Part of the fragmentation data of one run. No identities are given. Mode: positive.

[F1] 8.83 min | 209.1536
59.0494: 14, 84.9596: 100
85.9631: 3, 125.9861: 19
126.9897: 2, 169.0492: 3
193.0491: 2

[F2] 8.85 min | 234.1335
83.0490: 7, 101.0596: 7
111.0438: 19, 155.0701: 38
173.0809: 56, 189.0211: 10
193.0494: 17, 199.0964: 6
217.1070: 100, 218.1109: 6

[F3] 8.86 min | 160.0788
75.0260: 66, 84.9595: 95
92.0523: 51, 101.0594: 25
113.9635: 24, 117.0697: 22
118.0319: 79, 119.9570: 12
133.0647: 100, 136.0426: 9

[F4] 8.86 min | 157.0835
56.9650: 23, 69.0697: 10
74.9375: 24, 78.9970: 12
93.0698: 8, 97.0646: 9
97.9908: 7, 106.9921: 13
115.9639: 93, 157.0835: 100

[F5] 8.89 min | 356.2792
118.0776: 22, 133.1012: 3
160.1252: 6, 161.0959: 100
162.0999: 3, 175.1115: 3
176.1195: 31, 177.0909: 47
249.1846: 84, 250.1887: 7

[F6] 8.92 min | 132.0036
72.9371: 23, 73.0647: 10
75.0260: 13, 78.9989: 41
79.9967: 18, 88.0042: 43
89.0018: 25, 113.9637: 21
115.9640: 100, 117.9594: 47

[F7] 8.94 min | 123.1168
56.9650: 48, 61.0075: 96
70.0126: 100, 70.9805: 2
77.0203: 7, 79.0178: 36
81.0698: 4, 86.0256: 5
95.0491: 2

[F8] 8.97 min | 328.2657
75.0261: 66, 86.0965: 27
87.0998: 18, 91.0543: 8
92.0575: 8, 98.9841: 100
109.1012: 4, 234.1687: 15
246.8652: 4, 286.2201: 8

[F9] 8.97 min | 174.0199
67.0543: 7, 95.0852: 7
104.0086: 21, 111.0441: 9
113.9638: 8, 122.0192: 17
126.9554: 9, 130.9664: 19
132.0035: 100, 150.0143: 16

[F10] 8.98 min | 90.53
55.0542: 4, 56.9650: 100
61.0074: 5, 65.0386: 10
70.0125: 6, 70.9804: 6
72.0807: 30

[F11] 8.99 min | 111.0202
56.9650: 88, 61.0074: 90
70.0126: 100, 72.9370: 20
78.9988: 46, 79.0178: 33
79.9966: 20, 87.0041: 20
88.0041: 81, 89.0020: 23

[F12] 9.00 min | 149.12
59.0493: 50, 73.0647: 100
87.0276: 5, 96.0329: 13
104.0083: 6, 105.0331: 5
105.0394: 7, 121.0284: 29
130.9661: 5, 132.0034: 15

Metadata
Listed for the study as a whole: Bacteria, Fungi
MS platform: Q Exactive Plus
Study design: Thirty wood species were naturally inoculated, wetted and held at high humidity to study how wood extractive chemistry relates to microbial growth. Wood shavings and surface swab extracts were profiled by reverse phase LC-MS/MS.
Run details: method: reverse phase LC-MS/MS, Q Exactive Plus; extract: ethanol swab extract; material: surface swab extract (ethanol) of wetted wood coupon
Title: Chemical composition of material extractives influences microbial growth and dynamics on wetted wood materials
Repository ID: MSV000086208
